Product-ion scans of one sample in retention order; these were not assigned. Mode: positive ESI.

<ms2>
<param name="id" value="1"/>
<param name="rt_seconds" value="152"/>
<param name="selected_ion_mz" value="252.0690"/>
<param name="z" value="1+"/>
<mzs>177.0216 159.0110 172.0968 148.9903 87.0446 130.9798 178.0250 186.1154 160.0144</mzs>
<intensities>100 34 30 21 13 10 9 5 3</intensities>
</ms2>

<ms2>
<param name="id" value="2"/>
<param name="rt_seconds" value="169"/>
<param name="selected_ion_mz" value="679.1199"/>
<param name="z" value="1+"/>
<mzs>403.0333 487.0549 385.0222 431.0364 404.0436 421.0519 401.0251 413.0261 469.0515 389.0266 419.0339 488.0643 407.0368 89.0609 505.0720 451.0432 184.0760 232.2312</mzs>
<intensities>100 43 36 32 21 20 19 19 18 13 7 6 6 5 5 5 4 4</intensities>
</ms2>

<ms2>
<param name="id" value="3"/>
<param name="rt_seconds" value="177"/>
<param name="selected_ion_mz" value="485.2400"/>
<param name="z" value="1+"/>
<mzs>485.2355 441.2465 172.0991 403.0420 87.0453 399.2358 254.1030 442.2554 89.0607 407.3149 271.0463 481.6945 385.0372 84.9240</mzs>
<intensities>100 15 8 7 3 3 3 3 2 2 2 2 2 2</intensities>
</ms2>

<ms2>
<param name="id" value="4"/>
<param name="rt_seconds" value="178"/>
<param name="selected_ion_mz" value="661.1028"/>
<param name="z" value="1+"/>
<mzs>403.0339 431.0273 487.0541 413.0177 385.0309 389.0246 469.0501 414.0297 395.0133 421.0492 488.0645 404.0429 432.0374 407.0351 367.0170 540.2147 240.8982 401.0204</mzs>
<intensities>100 56 52 51 35 28 19 18 18 15 10 10 9 7 6 5 5 5</intensities>
</ms2>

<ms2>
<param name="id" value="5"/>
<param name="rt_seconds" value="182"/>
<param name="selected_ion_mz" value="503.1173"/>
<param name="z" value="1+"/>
<mzs>341.0657 85.0299 323.0611 342.0754 357.0670 339.0569 313.0750 211.1717 340.0568 299.0596 365.1022 447.9064 359.0831 244.7763 109.1024 329.0703 151.8911 153.9310</mzs>
<intensities>100 37 26 23 20 19 17 9 8 8 7 6 6 6 6 5 5 5</intensities>
</ms2>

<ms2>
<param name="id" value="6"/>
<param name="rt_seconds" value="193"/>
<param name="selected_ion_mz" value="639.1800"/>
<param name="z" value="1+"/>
<mzs>207.0652 175.0389 147.0461 313.0764 208.0708 119.0503 295.0654 283.0635 281.1769 433.1191 239.9559 114.0923 274.2480 199.8419 397.1027 198.9906</mzs>
<intensities>100 47 15 13 8 7 7 6 5 4 4 4 4 4 3 3</intensities>
</ms2>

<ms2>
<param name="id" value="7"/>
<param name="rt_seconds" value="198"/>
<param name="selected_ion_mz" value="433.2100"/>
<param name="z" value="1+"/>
<mzs>155.0703 433.2076 173.0834 217.1076 156.0741 111.0457 83.0505 389.1880 101.0612 129.0563</mzs>
<intensities>100 37 22 17 13 13 7 7 6 6</intensities>
</ms2>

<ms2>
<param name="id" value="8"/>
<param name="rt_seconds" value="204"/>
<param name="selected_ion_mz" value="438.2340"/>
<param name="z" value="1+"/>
<mzs>99.0808 173.1536 127.0406 129.1290 85.0296 174.1581 105.0194 100.0849 155.1452 97.0294 367.2580</mzs>
<intensities>100 58 16 15 10 7 6 4 4 3 3</intensities>
</ms2>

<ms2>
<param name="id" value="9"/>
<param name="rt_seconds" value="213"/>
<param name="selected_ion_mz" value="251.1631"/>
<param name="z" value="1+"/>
<mzs>251.1622 163.1140 125.0612 86.0612 217.1097 104.1086 173.0827 119.0865 133.0657 135.0828 181.1250 107.0875 81.0708 123.0817 168.8394 103.0762 83.0864 83.0504</mzs>
<intensities>100 20 14 6 6 5 5 4 4 4 4 4 4 4 4 3 3 3</intensities>
</ms2>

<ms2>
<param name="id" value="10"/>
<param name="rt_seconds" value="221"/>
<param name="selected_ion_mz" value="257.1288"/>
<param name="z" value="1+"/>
<mzs>212.2010 257.1326 229.1373 229.0973 228.0927 242.1095 213.2073 230.1399 212.1090 234.9637 184.1146 81.0711 84.9608 119.0873</mzs>
<intensities>100 61 35 21 20 19 17 5 5 5 4 4 3 3</intensities>
</ms2>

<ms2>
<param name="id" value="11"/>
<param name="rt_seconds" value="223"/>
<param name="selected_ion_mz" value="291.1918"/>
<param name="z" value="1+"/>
<mzs>172.0967 186.1125 87.0455 101.0601 173.1028 187.1181 115.0768 133.0664 86.0613 90.9781 102.0641 220.7627</mzs>
<intensities>100 73 67 34 13 11 5 4 4 4 3 3</intensities>
</ms2>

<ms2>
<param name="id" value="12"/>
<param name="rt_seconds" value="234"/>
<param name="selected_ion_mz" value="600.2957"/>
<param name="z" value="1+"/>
<mzs>453.2414 282.1517 384.1722 454.2435 270.1039 168.0865 385.1832 89.0611 350.2204 133.0873 368.2299 283.1584 271.1135 231.0465 95.0868 81.0710 209.1568 275.2052</mzs>
<intensities>100 42 37 35 24 18 15 14 14 12 8 7 6 6 6 5 4 4</intensities>
</ms2>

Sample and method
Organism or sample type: Zea mays
Acquired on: Q-Exactive
Study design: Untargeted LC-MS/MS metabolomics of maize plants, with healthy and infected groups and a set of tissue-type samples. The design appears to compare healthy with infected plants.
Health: infected
Method: Q-Exactive LC-MS/MS
Dataset: 3D-Maize I
